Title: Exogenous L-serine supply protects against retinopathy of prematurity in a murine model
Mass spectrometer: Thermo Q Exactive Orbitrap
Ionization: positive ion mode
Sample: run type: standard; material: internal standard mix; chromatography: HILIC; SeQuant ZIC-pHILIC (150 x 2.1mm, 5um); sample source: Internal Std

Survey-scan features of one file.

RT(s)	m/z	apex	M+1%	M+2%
1648	109.0762	6.9e3	-	-
1648	117.1387	6.7e3	-	-
1649	227.1133	7.1e3	-	-
1649	152.0816	5.9e3	-	-
1651	79.0422	5.9e3	-	-
1653	337.9268	6.3e3	-	-
1657	144.9503	1.4e4	-	-
1657	166.0972	6.3e3	-	-
1657	179.0633	5.9e3	-	-
1662	400.8864	6.9e3	-	-
1663	298.9297	5.9e3	-	-
1664	298.0211	6.9e3	-	-
1666	233.0625	6.6e3	-	-
1667	118.0350	1.9e4	-	-
1668	324.1465	6.7e3	-	-
1671	118.0350	2.1e4	-	-
1671	187.1437	6.5e3	-	-
1671	122.0713	5.9e3	-	-
1677	276.9269	6.6e3	-	-
1678	164.1360	5.9e3	-	-
1681	246.0270	7.0e3	-	-
1682	197.0080	7.7e3	-	-
1682	279.9020	7.6e3	-	-
1685	103.9555	4.4e4	-	-
1685	84.4239	6.8e3	-	-
1685	337.9482	6.6e3	-	-
1686	324.9206	6.2e3	-	-
1686	164.1278	6.0e3	-	-
1689	177.1270	7.6e3	-	-
1693	166.0859	7.3e3	-	-
1693	124.1121	6.3e3	-	-
1695	145.0135	1.3e4	-	-
1695	138.0548	6.4e3	-	-
1696	206.0243	6.4e3	-	-
1700	109.0763	5.9e3	-	-
1701	144.1381	6.2e3	-	-
1704	78.3368	6.2e3	-	-
1704	296.0450	6.1e3	-	-
1705	356.2900	7.7e3	-	-
1705	84.4245	6.9e3	-	-
1705	416.3726	6.0e3	-	-
1705	298.0210	6.0e3	-	-
1714	74.1085	1.4e4	-	-
1714	121.0471	6.2e3	-	-
1716	123.0804	7.3e3	-	-
1716	150.1122	6.3e3	-	-
1716	111.0807	6.3e3	-	-
1716	97.0400	5.9e3	-	-
1718	144.9503	1.1e4	-	-
1723	73.0654	6.4e3	-	-
1729	142.0861	5.9e3	-	-
1730	161.0957	6.1e3	-	-
1732	203.1386	6.2e3	-	-
1733	78.3372	6.0e3	-	-
1734	175.0573	5.9e3	-	-
1738	166.0972	6.3e3	-	-
1744	74.0855	1.5e4	-	-
1744	144.9502	1.1e4	-	-
1744	138.0911	7.1e3	-	-
1745	103.9555	3.8e4	-	-
1745	139.0500	6.4e3	-	-
1748	74.0857	1.2e4	-	-
1748	145.0141	1.0e4	-	-
1748	144.9509	9.9e3	-	-
1748	296.0450	6.4e3	-	-
1749	117.1387	6.1e3	-	-
1749	152.0815	6.0e3	-	-
1749	319.0082	5.9e3	-	-
1751	103.9555	3.7e4	-	-
1756	299.0191	6.7e3	-	-
1757	84.4254	6.2e3	-	-
1760	298.0210	6.2e3	-	-
1762	187.1437	5.9e3	-	-
1764	153.0907	6.1e3	-	-
1767	416.3726	7.1e3	-	-
1770	103.9555	3.6e4	-	-
1771	195.9764	6.1e3	-	-
1775	201.0171	6.4e3	-	-
1777	203.0062	6.6e3	-	-
1779	239.0675	6.6e3	-	-
1783	246.0269	6.6e3	-	-
1789	106.0865	4.1e4	-	-
1789	78.9562	2.7e4	-	-
1789	150.1122	2.6e4	-	-
1792	267.1080	6.6e3	-	-
